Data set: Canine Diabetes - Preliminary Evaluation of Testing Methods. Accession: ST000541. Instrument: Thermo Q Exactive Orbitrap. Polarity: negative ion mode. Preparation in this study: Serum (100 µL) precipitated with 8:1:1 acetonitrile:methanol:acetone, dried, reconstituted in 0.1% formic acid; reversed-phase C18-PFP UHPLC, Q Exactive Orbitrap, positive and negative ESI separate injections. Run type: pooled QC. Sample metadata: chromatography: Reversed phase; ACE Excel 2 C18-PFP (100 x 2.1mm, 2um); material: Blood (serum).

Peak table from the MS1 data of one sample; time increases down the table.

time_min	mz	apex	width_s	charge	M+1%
0.69	406.7729	2.1e5	1	-	-
0.69	512.7432	1.9e5	1	-	-
0.69	568.7517	1.9e5	1	-	-
0.69	262.8480	1.8e5	1	-	-
0.69	520.6904	1.7e5	1	-	-
0.69	596.6230	1.7e5	1	-	-
0.69	562.6705	1.7e5	1	-	-
0.69	594.6248	1.6e5	1	-	-
0.69	646.6318	1.6e5	1	-	-
0.69	580.7296	1.5e5	1	-	-
0.69	698.6453	1.5e5	1	-	-
0.69	542.7477	1.5e5	1	-	-
0.69	570.7016	1.5e5	1	-	-
0.69	672.6412	1.5e5	1	-	-
0.69	502.7142	1.5e5	1	-	-
0.69	476.7130	1.4e5	1	-	-
0.69	606.7375	1.4e5	1	-	-
0.69	598.6214	1.2e5	1	-	-
0.69	614.5968	1.2e5	1	-	-
0.69	492.7314	1.2e5	1	-	-
0.69	700.6408	1.2e5	1	-	-
0.69	570.6170	1.2e5	1	-	-
0.69	550.6890	1.0e5	1	-	-
0.69	714.6216	1.0e5	1	-	-
0.69	688.6172	9.9e4	1	-	-
0.69	668.6893	9.5e4	1	-	-
0.69	618.6779	9.5e4	1	-	-
0.69	740.6291	9.3e4	1	-	-
0.69	560.7189	9.3e4	1	-	-
0.69	636.6021	8.9e4	1	-	-
0.69	742.6226	8.4e4	1	-	-
0.69	756.6016	7.6e4	1	-	-
0.69	768.6265	5.9e4	1	-	-
0.69	680.6731	5.7e4	1	-	-
0.70	488.7377	4.6e5	1	-	-
0.70	320.8064	4.3e5	1	-	-
0.70	318.8090	4.2e5	1	-	-
0.70	364.7883	4.2e5	1	-	-
0.70	420.7505	4.1e5	1	-	-
0.70	186.9181	3.4e5	2	-	-
0.70	328.8382	3.3e5	1	-	-
0.70	432.7759	3.3e5	1	-	-
0.70	388.7940	3.2e5	1	-	-
0.70	378.7651	3.0e5	1	-	-
0.70	446.7531	3.0e5	1	-	-
0.70	462.7350	2.9e5	1	-	-
0.70	386.7969	2.9e5	1	-	-
0.70	164.9095	2.9e5	2	-	-
0.70	422.7474	2.8e5	1	-	-
0.70	514.7402	2.8e5	1	-	-
0.70	330.8353	2.8e5	1	-	-
0.70	486.7411	2.8e5	1	-	-
0.70	546.6958	2.5e5	1	-	-
0.70	454.7849	2.5e5	1	-	-
0.70	176.8893	2.4e5	2	-	-
0.70	604.6538	2.4e5	1	-	-
0.70	504.7117	2.3e5	1	-	-
0.70	530.7203	2.3e5	1	-	-
0.70	632.6558	2.3e5	1	-	-
0.70	444.7563	2.2e5	1	-	-
0.70	588.6761	2.1e5	1	-	-
0.70	376.7683	2.1e5	1	-	-
0.70	252.8192	2.0e5	1	-	-
0.70	536.6677	2.0e5	1	-	-
0.70	620.6280	1.9e5	1	-	-
0.70	178.8864	1.9e5	2	-	-
0.70	248.8712	1.9e5	2	-	-
0.70	564.6678	1.9e5	1	-	-
0.70	380.7621	1.8e5	1	-	-
0.70	612.5984	1.8e5	1	-	-
0.70	260.8505	1.8e5	1	-	-
0.70	642.6849	1.8e5	1	-	-
0.70	516.7380	1.8e5	1	-	-
0.70	398.8225	1.8e5	2	-	-
0.70	448.7505	1.7e5	1	-	-
0.70	648.6314	1.7e5	1	-	-
0.70	522.6897	1.5e5	1	-	-
0.70	610.5988	1.5e5	1	-	-
0.70	544.6979	1.4e5	1	-	-
0.70	656.6640	1.4e5	1	-	-
0.70	638.6880	1.3e5	1	-	-
0.70	658.6610	1.3e5	1	-	-
0.70	434.7276	1.3e5	1	-	-
0.70	596.7095	1.1e5	1	-	-
0.70	308.8272	1.1e5	1	-	-
0.70	350.8113	1.1e5	1	-	-
0.70	424.7443	1.1e5	1	-	-
0.70	628.6590	1.0e5	1	-	-
0.70	662.6122	1.0e5	1	-	-
0.70	366.7853	9.5e4	1	-	-
0.70	498.6779	8.6e4	1	-	-
0.70	640.5982	7.9e4	1	-	-
0.70	586.6794	7.9e4	1	-	-
0.70	716.6165	7.6e4	1	-	-
0.70	408.7692	7.3e4	1	-	-
0.70	242.8610	7.1e4	2	-	-
0.70	310.7777	4.0e5	1	-	-
0.70	282.8235	3.4e5	2	-	-
0.70	404.7762	3.4e5	1	-	-
0.70	480.7065	3.3e5	1	-	-
0.70	478.7092	3.1e5	1	-	-
0.70	418.7540	3.0e5	1	-	-
0.70	308.7805	2.7e5	2	-	-
0.70	622.6260	2.1e5	1	-	-
0.70	436.7245	2.0e5	1	-	-
0.70	402.7796	2.0e5	1	-	-
0.70	506.7091	1.9e5	1	-	-
0.70	368.7363	1.9e5	2	-	-
0.70	538.6652	1.8e5	1	-	-
0.70	496.6807	1.7e5	1	-	-
0.70	250.8218	1.7e5	1	-	-
0.70	438.7218	1.6e5	1	-	-
0.70	674.6372	1.4e5	1	-	-
0.70	460.7377	1.4e5	1	-	-
0.70	664.6073	1.4e5	1	-	-
0.70	624.6243	1.4e5	1	-	-
0.70	690.6129	1.4e5	1	-	-
0.70	578.6475	1.3e5	1	-	-
0.70	604.5666	1.3e5	1	-	-
0.70	370.7335	1.3e5	1	-	-
0.70	552.6411	1.3e5	1	-	-
0.70	466.6826	1.3e5	2	-	-
0.70	482.7032	1.2e5	1	-	-
0.70	608.6500	1.2e5	1	-	-
0.70	492.6856	1.2e5	1	-	-
0.70	628.5750	1.1e5	1	-	-
0.70	582.6439	9.9e4	1	-	-
0.70	568.6189	9.5e4	1	-	-
0.70	556.6354	8.4e4	1	-	-
0.70	122.9261	7.9e4	1	-	-
0.70	652.5799	7.9e4	1	-	-
0.70	534.6688	7.4e4	1	-	-
0.70	338.7852	4.3e5	2	-	-
0.70	334.7916	3.9e5	2	-	-
0.70	354.7595	3.9e5	2	-	-
0.70	350.7652	3.4e5	2	-	-
0.70	312.7749	2.3e5	1	-	-
0.70	298.7980	2.1e5	2	-	-
0.70	494.6832	2.0e5	1	-	-
0.70	528.6342	1.9e5	1	-	-
0.70	586.5937	1.8e5	2	-	-
0.70	426.6949	1.8e5	1	-	-
0.70	484.6538	1.7e5	1	-	-
0.70	472.6742	1.6e5	1	-	-
0.70	602.5684	1.4e5	1	-	-
0.70	340.7818	1.4e5	2	-	-
0.70	510.6620	1.3e5	2	-	-
0.70	554.6390	1.3e5	1	-	-
0.70	600.5709	1.3e5	1	-	-
0.70	540.6613	1.3e5	1	-	-
0.70	530.6322	1.2e5	1	-	-
0.70	654.5783	1.2e5	1	-	-
0.70	366.7391	1.1e5	2	-	-
0.70	584.5956	1.1e5	1	-	-
0.70	572.6156	9.3e4	1	-	-
0.70	514.6566	8.6e4	1	-	-
0.71	410.7211	4.1e5	2	-	-
0.71	412.7181	3.8e5	2	-	-
0.71	468.6798	3.6e5	2	-	-
0.71	394.7466	3.3e5	2	-	-
0.71	161.9939	3.2e5	1	-	-
0.71	470.6768	3.1e5	2	-	-
0.71	454.7027	3.0e5	1	-	-
0.71	452.7054	2.7e5	2	-	-
0.71	396.7436	2.6e5	2	-	-
0.71	486.6504	2.0e5	1	-	-
0.71	526.6375	1.9e5	1	-	-
0.71	168.0778	1.9e5	2	-	-
0.71	392.7497	1.8e5	2	-	-
0.71	544.6089	1.8e5	1	-	-
0.71	408.7240	1.8e5	2	-	-
0.71	428.6920	1.8e5	1	-	-
0.71	588.5914	1.7e5	2	-	-
0.71	456.6993	1.5e5	2	-	-
0.71	414.7147	1.4e5	2	-	-
0.71	644.5527	1.3e5	1	-	-
0.71	450.7076	1.2e5	1	-	-
0.71	163.9910	1.1e5	1	-	-
0.71	398.7398	1.0e5	2	-	-
0.71	546.6063	9.3e4	1	-	-
0.71	418.6634	4.7e5	1	-	-
0.71	560.5906	4.6e5	1	-	-
0.71	534.5803	4.5e5	1	-	-
0.71	500.6354	4.5e5	1	-	-
0.71	382.7212	4.5e5	1	-	-
0.71	504.6296	4.4e5	1	-	-
0.71	360.7046	4.3e5	1	-	-
0.71	474.6247	4.3e5	1	-	-
0.71	416.6663	4.0e5	1	-	-
0.71	398.6951	4.0e5	1	-	-
0.71	446.6708	4.0e5	1	-	-
0.71	634.5237	3.9e5	1	-	-
0.71	636.5201	3.8e5	1	-	-
0.71	580.5594	3.6e5	1	-	-
0.71	532.5831	3.6e5	1	-	-
0.71	590.5415	3.5e5	1	-	-
0.71	562.5876	3.5e5	1	-	-
0.71	536.5778	3.4e5	1	-	-
0.71	478.6188	3.3e5	1	-	-
0.71	828.3672	3.3e5	1	-	-
0.71	826.3707	3.2e5	1	-	-
0.71	456.6538	3.1e5	1	-	-
0.71	558.5934	3.0e5	1	-	-
0.71	650.4970	2.9e5	1	-	-
0.71	274.7921	2.8e5	1	-	-
0.71	810.3965	2.8e5	1	-	-
0.71	464.6423	2.8e5	1	-	-
0.71	522.6002	2.7e5	1	-	-
0.71	694.4787	2.7e5	1	-	-
0.71	652.4934	2.7e5	1	-	-
0.71	440.6796	2.6e5	1	-	-
0.71	596.5313	2.5e5	1	-	-
0.71	356.7104	2.5e5	1	-	-
0.71	824.3718	2.4e5	1	-	-
0.71	362.7020	2.3e5	1	-	-
0.71	812.3944	2.3e5	1	-	-
0.71	808.4003	2.2e5	1	-	-
0.71	830.3647	2.2e5	1	-	-
0.71	844.3411	2.1e5	1	-	-
0.71	710.4527	2.0e5	1	-	-
0.71	414.6692	1.8e5	1	-	-
0.71	406.6835	1.8e5	1	-	-
0.71	610.5089	1.8e5	1	-	-
0.71	214.0182	1.7e5	2	-	-
0.71	290.7665	1.7e5	1	-	-
0.71	608.5100	1.7e5	1	-	-
0.71	448.6675	1.7e5	1	-	-
0.71	582.5551	1.7e5	1	-	-
0.71	620.5466	1.7e5	1	-	-
0.71	618.5482	1.6e5	1	-	-
0.71	390.7090	1.4e5	1	-	-
0.71	480.6160	1.4e5	1	-	-
0.71	348.7245	1.3e5	1	-	-
0.71	492.5946	1.1e5	1	-	-
0.71	316.7231	8.7e4	1	-	-
0.71	358.7784	6.0e4	1	-	-
0.71	388.7121	4.7e5	1	-	-
0.71	358.7074	4.5e5	1	-	-
0.71	170.8548	4.4e5	1	-	-
0.71	156.8778	2.9e5	1	-	-
0.71	420.6602	2.5e5	1	-	-
0.71	242.7901	2.4e5	1	-	-
0.71	230.8106	2.2e5	1	-	-
0.71	506.6265	2.0e5	1	-	-
0.71	332.7508	1.8e5	1	-	-
0.71	240.7930	1.8e5	1	-	-
0.71	300.8197	1.8e5	2	-	-
0.71	264.8611	1.7e5	1	-	-
0.71	74.9613	1.6e5	2	-	-
0.71	190.0386	1.4e5	1	-	-
0.71	182.8343	1.4e5	1	-	-
0.71	269.9793	1.4e5	1	-	-
0.71	184.8319	1.3e5	1	-	-
0.71	606.5132	1.0e5	1	-	-
0.71	271.9764	8.8e4	1	-	-
0.71	132.9206	7.9e4	1	-	-
0.71	549.6859	7.1e4	1	-	-
0.72	170.8333	4.7e5	1	-	-
0.72	357.8389	4.6e5	1	-	-
0.72	158.8467	3.9e5	1	-	-
0.72	172.8303	3.6e5	1	-	-
0.72	168.8362	3.2e5	1	-	-
0.72	355.8418	3.1e5	1	-	-
0.72	204.9054	3.0e5	1	-	-
0.72	373.8126	2.7e5	1	-	-
0.72	166.8333	2.6e5	1	-	-
0.72	189.0047	2.5e5	2	-	-
0.72	315.8541	2.2e5	1	-	-
0.72	415.7978	2.1e5	1	-	-
0.72	359.8357	2.0e5	1	-	-
0.72	262.8637	2.0e5	1	-	-
0.72	431.7713	1.9e5	1	-	-
0.72	313.8574	1.9e5	1	-	-
0.72	301.8768	1.7e5	1	-	-
0.72	375.8100	1.7e5	1	-	-
0.72	371.8159	1.7e5	1	-	-
0.72	174.8284	1.6e5	1	-	-
0.72	138.8753	1.5e5	3	-	-
0.72	413.8003	1.5e5	1	-	-
0.72	417.7944	1.4e5	1	-	-
0.72	433.7676	1.4e5	1	-	-
0.72	307.9124	1.1e5	1	-	-
0.72	547.6877	1.0e5	1	-	-
0.72	317.8513	8.5e4	1	-	-
0.72	191.0017	8.4e4	1	-	-
0.72	114.8941	7.0e4	1	-	-
0.72	320.9345	2.9e5	1	-	-
0.72	318.9374	2.8e5	1	-	-
0.72	276.9531	2.2e5	1	-	-
0.72	206.9022	1.7e5	1	-	-
0.72	249.9535	1.6e5	1	-	-
0.72	114.0195	1.5e5	2	-	-
0.72	334.9113	1.3e5	1	-	-
0.72	328.9646	1.3e5	1	-	-
0.72	255.8983	1.3e5	1	-	-
0.72	243.9183	1.2e5	1	-	-
0.72	336.9089	1.2e5	1	-	-
0.72	257.8961	9.2e4	1	-	-
0.72	322.9321	8.4e4	1	-	-
0.72	346.9242	7.6e4	1	-	-
0.72	137.9159	7.5e4	1	-	-
0.72	172.8519	6.9e4	1	-	-
0.72	235.9849	2.9e5	1	-	-
0.72	199.9369	2.3e5	1	-	-
0.72	218.9938	2.1e5	1	-	-
0.72	209.0811	1.9e5	1	-	-
0.72	249.0220	1.7e5	1	-	-
0.72	176.0096	1.7e5	1	-	-
0.72	162.9205	1.7e5	2	-	-
0.72	189.9887	1.6e5	2	-	-
0.72	173.1044	1.6e5	2	-	-
0.72	125.0066	1.3e5	2	-	-
0.72	214.0490	1.1e5	1	-	-
0.72	264.9729	1.1e5	1	-	-
0.72	350.0172	1.0e5	1	-	-
0.72	348.9212	9.0e4	1	-	-
0.72	332.9474	7.8e4	1	-	-
0.72	239.0164	7.5e4	1	-	-
0.72	220.9918	6.9e4	1	-	-
0.72	185.9591	5.8e4	1	-	-
0.73	304.0705	4.5e5	2	1	15
0.73	79.9563	2.8e5	1	-	-
0.73	292.0591	2.7e5	1	-	-
0.73	136.8775	1.5e5	2	-	-
0.73	230.9838	1.2e5	2	-	-
0.73	290.9627	8.3e4	1	-	-
0.73	96.9693	4.3e5	3	-	-
0.73	134.9433	1.2e5	2	-	-
0.73	227.9131	6.4e4	1	-	-
0.73	146.0590	2.2e5	2	-	-
0.73	119.0350	2.0e5	6	-	-
0.73	281.0044	1.6e5	1	-	-
0.73	71.0130	1.5e5	2	-	-
0.73	231.0272	1.3e5	3	-	-
0.73	173.0093	1.2e5	2	-	-
0.73	157.0140	8.2e4	2	-	-
0.73	265.0193	7.9e4	2	-	-
0.73	275.0533	7.7e4	1	-	-
0.73	146.0094	7.2e4	1	-	-
0.73	186.9648	6.9e4	1	-	-
0.74	89.0239	4.7e5	6	-	-
0.74	132.9463	3.1e5	4	-	-
0.74	215.3624	2.2e5	2	-	-
0.74	176.0329	2.0e5	3	-	-
0.74	296.0379	1.4e5	1	-	-
0.74	229.0122	1.3e5	3	-	-
0.74	214.6992	1.2e5	3	-	-
0.74	100.0163	9.0e4	2	-	-
0.74	219.0158	7.7e4	1	-	-
0.74	264.9913	6.0e4	3	-	-
0.74	103.0034	2.9e5	5	-	-
0.74	113.0242	2.7e5	3	-	-
0.74	143.0350	1.8e5	2	-	-
0.74	143.0462	1.2e5	2	-	-
0.74	214.7087	1.2e5	1	-	-
0.74	239.0411	1.0e5	2	-	-
0.74	74.0241	8.2e4	2	-	-
0.74	167.9972	2.7e5	2	-	-
0.74	177.0337	2.4e5	3	-	-
0.74	267.0355	2.1e5	2	-	-
0.74	147.0661	1.7e5	2	-	-
0.74	115.0036	1.6e5	2	-	-
0.74	298.1142	1.6e5	2	-	-
0.74	365.0896	1.3e5	1	-	-
0.74	237.0253	1.2e5	1	-	-
0.74	209.0303	1.2e5	4	-	-
0.74	130.0509	8.1e4	2	-	-
0.74	141.0195	7.4e4	2	-	-
0.74	205.0349	6.0e4	3	-	-
0.75	411.0947	3.8e5	1	1	19
0.75	161.0456	2.6e5	7	-	-
0.75	369.1207	2.5e5	1	-	-
0.75	189.0348	1.2e5	2	-	-
0.75	162.0408	1.1e5	2	-	-
0.75	147.0298	1.1e5	2	-	-
0.75	226.9858	1.0e5	1	-	-
0.75	183.0067	9.9e4	3	-	-
0.75	410.0985	9.4e4	1	-	-
0.75	166.0275	8.2e4	2	-	-
0.75	174.0409	7.2e4	1	-	-
0.75	84.9507	1.6e5	2	-	-
0.75	224.9878	1.2e5	1	-	-
0.75	262.9959	1.1e5	2	-	-
0.75	381.0843	1.0e5	1	-	-
0.75	382.1038	9.1e4	1	-	-
0.75	187.0376	3.7e5	2	-	-
0.75	195.9923	3.5e5	2	-	-
0.75	383.1001	3.3e5	2	-	-
0.75	249.0420	3.3e5	2	-	-
0.75	150.0229	3.1e5	2	-	-
0.75	241.0294	3.1e5	2	-	-
0.75	275.0217	3.0e5	2	-	-
0.75	140.9864	1.6e5	3	-	-
0.75	179.0199	1.3e5	5	-	-
0.75	339.1100	1.2e5	1	-	-
0.75	354.0925	1.2e5	2	-	-
0.75	172.0058	1.0e5	2	-	-
0.75	248.0455	9.7e4	2	-	-
0.75	274.0249	9.6e4	2	-	-
0.75	251.0409	9.0e4	2	-	-
